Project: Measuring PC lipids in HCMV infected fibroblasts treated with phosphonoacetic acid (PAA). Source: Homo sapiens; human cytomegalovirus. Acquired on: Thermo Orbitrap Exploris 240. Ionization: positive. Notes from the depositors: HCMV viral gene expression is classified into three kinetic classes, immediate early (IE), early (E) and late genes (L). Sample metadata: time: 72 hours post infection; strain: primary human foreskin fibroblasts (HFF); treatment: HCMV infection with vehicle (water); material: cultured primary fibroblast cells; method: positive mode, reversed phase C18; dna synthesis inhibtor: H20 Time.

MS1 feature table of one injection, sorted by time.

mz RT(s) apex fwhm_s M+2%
854.775 828 3.2e5 8 -
1032.987 828 2.5e5 10 31
1018.974 828 2.2e5 9 -
468.005 828 1.0e5 12 -
512.415 828 8.3e4 39 -
262.152 828 6.9e4 11 -
1047.004 829 5.0e5 7 28
1004.958 829 4.0e5 7 -
968.869 829 1.0e5 5 -
896.822 829 8.4e4 5 -
310.913 829 8.1e4 8 -
614.483 829 6.5e4 8 -
446.888 830 1.8e5 30 -
738.549 830 8.4e4 26 -
1059.005 831 3.6e5 7 27
1044.990 831 3.0e5 6 -
547.418 831 7.0e4 13 -
606.472 831 6.5e4 11 -
760.821 831 6.4e4 7 -
719.436 831 6.0e4 9 -
1073.020 832 6.1e5 7 37
1030.974 832 4.0e5 8 -
699.256 832 1.0e5 40 -
780.568 832 7.1e4 12 -
808.790 833 3.1e5 6 -
993.883 833 1.4e5 7 -
1203.334 833 1.1e5 5 -
207.186 833 7.3e4 33 -
793.759 833 6.9e4 10 -
205.086 833 6.8e4 14 -
533.403 833 6.1e4 10 -
766.744 834 5.2e5 6 -
804.759 834 3.0e5 6 -
850.837 834 2.4e5 5 -
771.699 834 2.3e5 6 -
846.806 834 1.6e5 4 -
1085.020 834 1.4e5 7 -
823.809 834 1.2e5 5 -
860.821 834 8.1e4 4 -
251.164 834 6.2e4 14 -
1014.942 835 5.6e5 7 31
1056.989 835 2.8e5 5 -
318.244 835 8.2e4 30 -
862.647 835 7.1e4 7 -
1099.036 836 2.6e5 8 -
1071.005 836 2.0e5 6 -
624.846 837 1.1e5 35 -
792.760 837 9.8e4 13 -
468.389 837 7.5e4 9 -
544.137 837 7.1e4 13 -
801.569 837 6.8e4 5 -
685.436 837 6.5e4 13 -
467.494 837 6.4e4 6 -
976.927 838 1.0e5 6 -
871.647 839 1.7e5 5 -
485.467 839 8.6e4 9 -
1041.958 839 8.3e4 14 -
778.554 839 8.2e4 46 -
920.901 839 7.8e4 5 -
831.778 840 2.0e5 6 -
1241.345 840 1.5e5 4 -
872.821 840 9.6e4 4 -
907.260 840 7.7e4 8 -
497.381 840 6.1e4 8 -
830.775 841 2.2e5 6 -
423.326 841 1.2e5 18 -
1002.943 841 1.1e5 8 -
1241.843 841 9.8e4 4 -
950.889 841 1.7e5 5 -
654.314 841 1.2e5 15 -
946.916 841 1.1e5 5 -
1040.958 841 9.1e4 14 -
489.313 842 1.1e5 18 -
211.194 843 8.1e4 13 -
244.227 843 6.8e4 6 -
796.790 844 7.0e5 6 -
759.699 844 4.7e5 6 -
810.806 844 4.4e5 6 -
582.862 844 8.0e4 13 -
438.379 844 7.3e4 14 -
856.790 845 7.7e5 5 19
1517.469 845 6.5e5 5 73
754.744 845 6.4e5 5 -
639.659 845 2.8e5 20 -
1523.426 845 2.6e5 4 -
1171.035 845 2.4e5 4 -
386.378 845 1.6e5 4 -
898.837 845 1.4e5 5 -
794.774 845 1.2e5 4 -
611.184 845 9.9e4 29 -
695.722 845 9.4e4 13 -
801.688 846 5.7e5 6 -
1175.991 846 3.7e5 6 -
1548.437 846 3.4e5 5 58
1049.020 846 2.4e5 7 -
921.689 846 1.4e5 4 -
496.420 846 1.3e5 13 -
515.891 846 1.3e5 12 -
702.863 846 1.3e5 22 -
940.884 846 1.3e5 4 -
479.408 846 1.1e5 7 -
520.436 846 1.0e5 20 -
530.420 846 1.0e5 46 -
536.166 846 9.0e4 12 -
691.404 846 8.5e4 10 -
964.926 847 4.9e5 5 -
1050.024 847 2.6e5 4 -
763.732 847 2.2e5 7 -
1006.974 847 1.5e5 5 -
558.451 847 9.8e4 25 -
431.238 847 8.8e4 45 -
471.452 847 7.9e4 12 -
908.260 847 7.8e4 8 -
556.442 847 7.2e4 7 -
251.164 847 7.1e4 17 -
485.467 847 6.8e4 17 -
208.206 847 6.7e4 14 -
1278.356 848 1.9e5 3 -
394.293 848 1.7e5 18 -
1277.353 848 1.1e5 5 -
237.196 848 9.6e4 20 -
863.841 848 8.3e4 7 -
719.436 848 8.1e4 39 -
217.107 848 7.6e4 33 -
564.426 849 9.2e4 17 -
467.383 849 9.0e4 15 -
1075.036 850 4.5e5 8 46
1032.989 850 3.2e5 8 -
1061.019 850 2.5e5 7 37
1047.005 850 2.1e5 8 -
419.316 850 9.8e4 50 -
512.415 850 7.6e4 8 -
550.410 850 7.3e4 15 -
806.775 851 5.6e5 6 -
848.822 851 2.6e5 5 -
890.868 851 2.0e5 6 -
862.837 851 1.3e5 7 -
811.730 851 1.2e5 5 -
995.897 851 1.1e5 5 -
443.220 851 7.0e4 16 -
318.244 851 6.3e4 6 -
707.491 852 8.6e4 56 -
394.347 852 6.5e4 6 -
1016.958 853 7.1e5 7 27
1059.005 853 3.0e5 8 -
1101.051 853 2.8e5 8 -
882.806 853 2.2e5 7 -
1087.036 853 1.9e5 7 -
1073.021 853 1.6e5 7 -
876.853 853 9.1e4 7 -
924.853 853 9.0e4 4 -
383.367 854 9.2e4 5 -
1021.913 854 8.8e4 6 -
685.435 854 6.1e4 7 -
1315.365 855 1.3e5 4 -
1042.973 856 2.1e5 7 -
1127.068 856 1.0e5 7 -
211.194 856 7.2e4 32 -
560.431 857 1.6e5 7 -
835.240 857 1.1e5 31 -
453.367 857 1.0e5 65 -
517.446 857 8.6e4 72 -
738.550 857 6.2e4 10 -
794.774 858 3.3e5 6 -
832.790 858 2.2e5 7 -
878.869 858 1.9e5 5 -
799.730 858 1.1e5 5 -
852.851 858 6.9e4 6 -
266.223 858 6.0e4 17 -
724.534 860 8.0e4 16 -
236.173 860 7.6e4 16 -
574.446 860 6.4e4 8 -
324.246 861 9.1e4 7 -
1351.873 863 9.3e4 5 -
238.103 863 6.5e4 6 -
858.806 864 3.0e5 6 -
900.853 864 1.3e5 5 -
705.420 864 7.2e4 25 -
691.405 864 6.8e4 5 -
907.260 864 6.7e4 15 -
556.442 865 7.3e4 9 -
547.418 866 7.3e4 38 -
240.232 866 7.0e4 12 -
779.558 867 8.4e4 11 -
262.152 867 6.3e4 13 -
431.238 867 6.0e4 15 -
1323.099 867 1.7e5 7 -
531.462 867 1.2e5 23 -
562.402 867 9.7e4 86 -
626.282 867 7.3e4 10 -
821.190 867 6.8e4 9 -
438.379 867 6.3e4 29 -
838.837 868 7.8e5 6 24
1281.052 868 5.2e5 5 49
1547.514 868 3.6e5 4 58
992.958 868 2.5e5 5 -
625.644 868 2.0e5 10 -
1365.146 868 2.0e5 5 71
1351.131 868 1.6e5 4 51
1077.051 868 1.4e5 4 -
